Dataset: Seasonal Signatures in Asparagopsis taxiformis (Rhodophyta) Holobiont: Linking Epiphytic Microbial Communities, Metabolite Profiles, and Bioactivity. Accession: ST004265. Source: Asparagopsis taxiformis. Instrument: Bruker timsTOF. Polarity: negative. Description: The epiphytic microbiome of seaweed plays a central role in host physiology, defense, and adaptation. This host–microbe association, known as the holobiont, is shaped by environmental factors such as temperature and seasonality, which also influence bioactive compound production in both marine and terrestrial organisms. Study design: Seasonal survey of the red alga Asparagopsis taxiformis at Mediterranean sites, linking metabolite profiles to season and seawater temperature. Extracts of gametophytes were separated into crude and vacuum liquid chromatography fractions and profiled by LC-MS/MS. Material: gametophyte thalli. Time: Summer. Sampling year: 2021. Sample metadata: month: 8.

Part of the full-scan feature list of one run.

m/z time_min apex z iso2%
651.0916 10.16 3.3e3 - -
665.2018 10.16 3.2e3 - -
685.0727 10.16 2.8e3 3 -
697.0967 10.16 2.2e3 - -
699.0874 10.16 1.7e3 - -
663.2051 10.16 1.6e3 - -
490.3618 10.19 2.7e3 - -
667.2001 10.19 2.5e3 - -
492.3772 10.19 2.0e3 - -
197.0128 10.19 1.9e3 - -
675.2296 10.19 1.9e3 - -
220.1464 10.19 1.7e3 - -
695.1009 10.19 1.6e3 - -
665.1070 10.19 1.4e3 - -
523.2390 10.23 3.7e3 - -
651.2126 10.23 3.0e3 - -
465.3077 10.23 2.4e3 - -
521.2409 10.23 2.4e3 - -
649.2153 10.23 2.2e3 - -
634.2847 10.23 1.9e3 - -
483.3390 10.23 1.8e3 - -
505.3538 10.23 1.4e3 - -
673.2990 10.23 1.4e3 - -
294.1798 10.23 1.2e3 - -
493.3651 10.26 3.3e3 - -
328.2857 10.26 3.0e3 - -
515.2341 10.26 3.0e3 - -
503.2735 10.26 2.8e3 - -
513.2364 10.26 2.6e3 - -
653.2119 10.26 1.4e3 - -
613.2108 10.29 4.9e3 1 -
629.2253 10.29 4.7e3 1 -
570.2091 10.29 4.5e3 - -
381.3373 10.29 4.0e3 - -
549.2810 10.29 2.6e3 - -
627.2260 10.29 2.6e3 - -
505.2741 10.29 2.3e3 - -
469.2284 10.29 2.0e3 - -
453.3953 10.29 2.0e3 - -
487.3613 10.29 1.2e3 - -
535.2845 10.32 3.6e3 - -
525.2550 10.32 3.4e3 - -
551.2796 10.32 3.3e3 - -
395.3167 10.32 3.3e3 - -
489.2782 10.32 2.3e3 - -
135.8950 10.32 2.2e3 - -
295.2286 10.32 2.2e3 - -
719.4527 10.32 1.8e3 - -
565.2949 10.32 1.8e3 - -
441.3250 10.32 1.8e3 - -
612.1935 10.35 1.8e3 - -
563.2952 10.35 1.7e3 - -
575.2315 10.38 4.6e3 - -
777.5802 10.38 2.1e3 - -
407.3531 10.38 1.9e3 - -
505.3328 10.38 1.8e3 - -
325.3115 10.38 1.8e3 - -
634.2133 10.38 1.6e3 - -
267.2332 10.38 1.2e3 - -
595.1013 10.41 4.8e3 - -
579.3109 10.41 4.3e3 - -
593.1033 10.41 4.2e3 - -
381.3736 10.41 4.0e3 1 -
577.3103 10.41 4.0e3 - -
735.4469 10.41 4.0e3 - -
127.0015 10.41 2.7e3 - -
593.3257 10.41 2.3e3 - -
720.3206 10.41 1.6e3 - -
751.4761 10.41 1.5e3 - -
404.3273 10.41 1.1e3 - -
478.3555 10.45 2.8e3 - -
332.2965 10.45 2.1e3 - -
619.2810 10.45 2.0e3 - -
621.2790 10.45 2.0e3 - -
366.3455 10.45 1.5e3 - -
113.0611 10.48 3.4e3 - -
421.3324 10.48 3.2e3 - -
567.2821 10.48 3.0e3 - -
395.3528 10.48 1.9e3 - -
690.3958 10.48 1.8e3 - -
169.0874 10.48 1.5e3 - -
625.3875 10.51 2.7e3 - -
397.3326 10.51 2.4e3 - -
476.2757 10.51 2.0e3 - -
496.2814 10.51 1.8e3 - -
677.2805 10.51 1.8e3 - -
367.3583 10.54 4.5e3 - -
839.5881 10.54 4.2e3 1 -
182.9889 10.54 4.2e3 - -
749.4617 10.54 3.9e3 1 -
787.4326 10.54 2.7e3 - -
797.4563 10.54 2.5e3 - -
678.2774 10.54 2.0e3 - -
429.3576 10.54 1.9e3 - -
285.1263 10.54 1.9e3 - -
244.8281 10.54 1.5e3 - -
451.3791 10.54 1.4e3 - -
795.4619 10.57 3.0e3 - -
815.5434 10.57 2.5e3 - -
649.3070 10.57 1.9e3 - -
743.4106 10.57 1.6e3 - -
725.4188 10.57 1.5e3 - -
451.4519 10.57 1.5e3 - -
591.4296 10.57 1.3e3 - -
682.3337 10.60 4.3e3 - -
323.2958 10.60 3.7e3 - -
615.3639 10.60 1.7e3 - -
160.8429 10.60 1.6e3 - -
611.1922 10.63 4.7e3 - -
461.3632 10.63 4.5e3 1 -
535.3019 10.63 4.0e3 - -
507.3692 10.63 3.8e3 1 -
715.4198 10.63 3.1e3 - -
629.2395 10.63 2.8e3 - -
489.2945 10.63 2.5e3 - -
633.2369 10.63 2.5e3 - -
597.2154 10.63 2.3e3 - -
713.4030 10.63 2.3e3 - -
1051.7116 10.63 2.0e3 - -
634.2159 10.63 1.4e3 - -
417.3405 10.67 4.7e3 - -
328.2858 10.67 2.4e3 - -
653.1362 10.67 2.1e3 - -
487.3662 10.67 1.8e3 - -
679.2762 10.67 1.5e3 - -
837.5755 10.67 1.5e3 - -
568.3859 10.70 5.1e3 - -
651.1292 10.70 5.0e3 - -
685.1064 10.70 3.8e3 - -
665.4897 10.70 3.3e3 - -
689.1012 10.70 2.5e3 - -
465.4678 10.70 2.4e3 - -
124.9914 10.70 2.4e3 - -
697.1327 10.70 2.2e3 - -
734.3108 10.70 2.0e3 - -
687.1035 10.73 4.7e3 - -
403.3246 10.73 4.3e3 - -
664.9135 10.73 4.0e3 - -
736.2892 10.73 3.1e3 - -
344.2809 10.73 2.6e3 - -
282.2810 10.73 2.6e3 - -
614.3580 10.73 2.5e3 - -
504.3775 10.73 2.1e3 - -
687.5066 10.76 4.8e3 1 -
505.3323 10.76 4.7e3 - -
535.3184 10.76 3.9e3 - -
455.3741 10.76 3.7e3 - -
469.3898 10.76 3.0e3 - -
687.4237 10.76 1.6e3 - -
689.4447 10.76 1.6e3 - -
585.2154 10.79 4.2e3 - -
567.3461 10.79 4.0e3 - -
679.3963 10.79 3.7e3 - -
567.1659 10.79 2.6e3 - -
553.2668 10.79 2.4e3 - -
736.4516 10.79 2.2e3 - -
506.3930 10.79 2.1e3 - -
343.2681 10.79 1.9e3 - -
141.0171 10.79 1.9e3 - -
140.9864 10.79 1.6e3 - -
737.5235 10.79 1.5e3 - -
494.3853 10.82 5.1e3 - -
555.2663 10.82 4.9e3 1 -
519.2880 10.82 3.7e3 - -
517.2872 10.82 3.5e3 - -
655.3962 10.82 2.5e3 - -
562.1771 10.82 2.4e3 - -
492.3775 10.82 2.4e3 - -
565.2940 10.82 2.0e3 - -
590.2088 10.82 1.9e3 - -
501.2538 10.82 1.7e3 - -
463.2760 10.82 1.5e3 - -
265.1481 10.82 1.4e3 - -
536.4083 10.86 4.2e3 - -
901.5478 10.86 3.2e3 1 -
621.4826 10.86 2.6e3 - -
548.4248 10.86 2.5e3 - -
666.5400 10.86 1.9e3 - -
759.4422 10.86 1.8e3 - -
299.2022 10.89 5.0e3 - -
659.2345 10.89 4.8e3 - -
727.4187 10.89 3.8e3 - -
527.4471 10.89 3.1e3 - -
501.4161 10.89 2.6e3 - -
671.4285 10.89 2.6e3 - -
657.2369 10.89 2.5e3 - -
535.5207 10.89 2.4e3 - -
628.4945 10.89 2.2e3 - -
831.3450 10.89 2.1e3 - -
645.5132 10.89 1.9e3 - -
531.3741 10.89 1.6e3 - -
787.5570 10.92 3.9e3 1 -
649.2065 10.92 3.8e3 - -
651.2037 10.92 3.4e3 - -
759.6176 10.92 3.3e3 - -
753.4345 10.92 3.1e3 - -
821.3152 10.92 2.9e3 - -
819.3129 10.92 2.7e3 - -
613.3289 10.92 2.6e3 - -
647.2082 10.92 2.3e3 - -
661.2325 10.92 2.1e3 - -
721.4705 10.92 1.9e3 - -
719.4475 10.95 3.8e3 - -
380.7143 10.95 3.7e3 - -
448.3795 10.95 3.6e3 - -
268.8460 10.95 3.4e3 - -
411.3483 10.95 3.4e3 - -
272.8419 10.95 3.2e3 - -
320.9982 10.95 2.6e3 - -
801.5716 10.95 2.6e3 - -
484.3564 10.95 2.5e3 - -
239.0604 10.95 2.4e3 - -
733.4593 10.95 2.3e3 - -
487.2678 10.95 2.2e3 - -
495.3885 10.95 2.2e3 - -
591.4304 10.95 2.2e3 - -
735.3150 10.98 3.1e3 - -
763.1603 10.98 2.7e3 - -
311.1177 10.98 2.4e3 - -
765.1581 10.98 2.3e3 - -
773.5391 10.98 2.3e3 - -
739.4743 10.98 1.9e3 - -
237.0987 10.98 1.8e3 - -
761.5784 11.01 5.2e3 1 49
715.4199 11.01 5.1e3 1 -
840.6570 11.01 5.1e3 1 -
549.3840 11.01 4.6e3 1 -
228.8332 11.01 4.4e3 - -
525.3106 11.01 4.4e3 1 -
515.2815 11.01 4.1e3 - -
755.5275 11.01 3.8e3 1 58
435.3848 11.01 3.7e3 - -
721.4982 11.01 3.6e3 1 110
876.6325 11.01 3.3e3 1 -
591.3348 11.01 3.0e3 - -
383.1751 11.01 2.9e3 - -
755.4252 11.01 2.6e3 - -
611.3839 11.01 2.6e3 - -
760.6205 11.01 2.5e3 - -
174.0775 11.01 2.5e3 - -
121.0296 11.01 2.4e3 - -
1175.7744 11.01 2.2e3 - -
226.8349 11.01 2.2e3 - -
174.8411 11.01 2.2e3 - -
569.2836 11.01 2.1e3 - -
561.4386 11.01 2.1e3 - -
230.8310 11.01 2.1e3 - -
595.4527 11.01 2.0e3 - -
823.5555 11.01 1.9e3 - -
888.4982 11.01 1.9e3 - -
411.3845 11.04 4.7e3 - -
638.2879 11.04 4.6e3 - -
729.6258 11.04 4.5e3 1 -
705.4753 11.04 4.3e3 - -
525.2718 11.04 4.3e3 - -
900.6773 11.04 4.3e3 1 -
665.5364 11.04 4.2e3 - -
351.2035 11.04 4.0e3 - -
737.4663 11.04 4.0e3 1 -
194.9061 11.04 3.9e3 - -
221.0674 11.04 3.9e3 - -
765.5552 11.04 3.8e3 1 -
657.3350 11.04 3.2e3 1 -
357.3199 11.04 3.2e3 - -
719.4889 11.04 3.0e3 - -
479.3057 11.04 3.0e3 - -
682.3338 11.04 2.9e3 - -
735.5269 11.04 2.8e3 1 -
739.4171 11.04 2.8e3 - -
757.4259 11.04 2.7e3 - -
614.3578 11.04 2.6e3 - -
585.3604 11.04 2.5e3 - -
411.1696 11.04 2.1e3 - -
141.0172 11.04 1.7e3 - -
747.5441 11.04 1.7e3 - -
171.1029 11.04 1.6e3 - -
419.1519 11.07 4.7e3 - -
680.6199 11.07 4.4e3 - -
719.5513 11.07 4.0e3 1 -
299.0447 11.07 3.8e3 - -
537.3927 11.07 3.5e3 - -
647.3062 11.07 3.3e3 - -
479.3744 11.07 3.3e3 - -
538.2963 11.07 3.2e3 - -
535.3010 11.07 3.2e3 - -
718.5962 11.07 3.1e3 1 -
443.1416 11.07 3.0e3 - -
493.3886 11.07 3.0e3 - -
667.5156 11.07 2.8e3 - -
845.6375 11.07 2.6e3 1 -
489.2948 11.07 2.5e3 - -
421.1491 11.07 2.4e3 - -
641.4583 11.07 2.3e3 - -
495.4419 11.07 2.1e3 - -
717.5731 11.07 2.1e3 - -
631.2857 11.07 2.0e3 - -
655.5088 11.07 1.9e3 - -
740.6410 11.07 1.9e3 - -
808.2774 11.07 1.8e3 - -
617.2363 11.11 5.0e3 - -
584.2993 11.11 4.8e3 - -
567.3466 11.11 4.7e3 - -
536.2968 11.11 3.9e3 - -
633.2852 11.11 2.4e3 - -
595.1976 11.11 2.3e3 - -
596.3179 11.11 2.1e3 - -
643.2772 11.11 2.1e3 - -
521.3409 11.11 2.1e3 - -
669.6055 11.11 1.9e3 - -
514.3607 11.11 1.9e3 - -
799.5570 11.11 1.7e3 - -
101.9338 11.11 1.7e3 - -
849.3303 11.11 1.6e3 - -
832.3243 11.14 4.7e3 1 -
583.2564 11.14 3.6e3 - -
627.2633 11.14 2.6e3 - -
581.2582 11.14 2.1e3 - -
585.2538 11.14 2.1e3 - -
741.4335 11.14 2.0e3 - -
144.9649 11.14 1.8e3 - -
700.6089 11.14 1.7e3 - -
641.2818 11.14 1.5e3 - -
791.5318 11.17 3.5e3 1 -
509.4577 11.17 2.8e3 - -
847.3324 11.17 2.3e3 - -
499.2553 11.17 2.2e3 - -
393.3380 11.17 2.2e3 - -
857.3591 11.17 2.0e3 - -
581.1819 11.20 4.0e3 - -
681.6237 11.20 2.6e3 - -
797.2326 11.20 2.0e3 - -
237.0988 11.20 1.6e3 - -
511.2741 11.23 3.3e3 - -
368.3042 11.23 2.5e3 - -
115.9208 11.23 2.3e3 - -
799.2308 11.23 2.0e3 - -
486.3103 11.23 1.8e3 - -
591.5735 11.23 1.5e3 - -
519.3051 11.26 4.8e3 1 88
737.3149 11.26 2.0e3 - -
206.1633 11.26 1.8e3 - -
604.2318 11.26 1.6e3 - -
244.8284 11.26 1.5e3 - -
695.1372 11.28 4.9e3 1 -
320.9986 11.28 2.2e3 - -
775.1031 11.28 1.8e3 - -
725.1197 11.30 3.6e3 1 -
435.3847 11.30 2.8e3 - -
423.3480 11.30 2.5e3 - -
735.1483 11.30 2.4e3 - -
483.3477 11.30 2.4e3 - -
425.3635 11.30 2.2e3 - -
132.9006 11.33 1.2e3 - -
672.2739 11.35 4.2e3 1 -
379.3221 11.35 2.9e3 - -
709.5046 11.37 3.5e3 - -
671.4282 11.37 3.4e3 - -
640.3030 11.37 2.9e3 - -
687.5065 11.37 2.8e3 - -
391.0216 11.37 2.1e3 - -
555.2238 11.37 1.9e3 - -
496.2827 11.37 1.8e3 - -
641.4997 11.37 1.3e3 - -
476.2759 11.40 2.2e3 - -
313.0790 11.40 1.6e3 - -
326.2706 11.40 1.5e3 - -
746.3466 11.40 1.1e3 - -
492.3777 11.44 1.2e3 - -
710.5078 11.46 1.5e3 - -
723.5197 11.48 2.2e3 1 -
483.3245 11.49 4.5e3 - -
497.3407 11.49 4.4e3 - -
719.4528 11.49 1.6e3 - -
499.3385 11.49 1.5e3 - -
725.4401 11.49 1.2e3 - -
461.3627 11.51 1.7e3 - -
709.4066 11.51 1.4e3 - -
379.3587 11.53 2.1e3 - -
314.8941 11.55 2.3e3 - -
549.2489 11.55 1.9e3 - -
557.2797 11.55 1.8e3 - -
547.2515 11.57 4.8e3 - -
555.2825 11.57 1.7e3 - -
234.9208 11.59 2.6e3 - -
174.9540 11.59 2.4e3 - -
545.2535 11.59 2.2e3 - -
156.9435 11.63 2.0e3 - -
316.8898 11.65 2.7e3 - -
174.8875 11.65 2.1e3 - -
256.9227 11.65 1.3e3 - -
376.8562 11.67 4.6e3 1 92
298.8793 11.67 3.3e3 - -
239.9119 11.67 3.1e3 - -
380.8478 11.67 2.0e3 - -
160.9351 11.67 1.8e3 - -
290.9038 11.69 1.5e3 - -
254.9272 11.69 1.4e3 - -
180.9410 11.72 4.2e3 - -
135.8949 11.72 4.1e3 - -
176.9497 11.72 3.9e3 - -
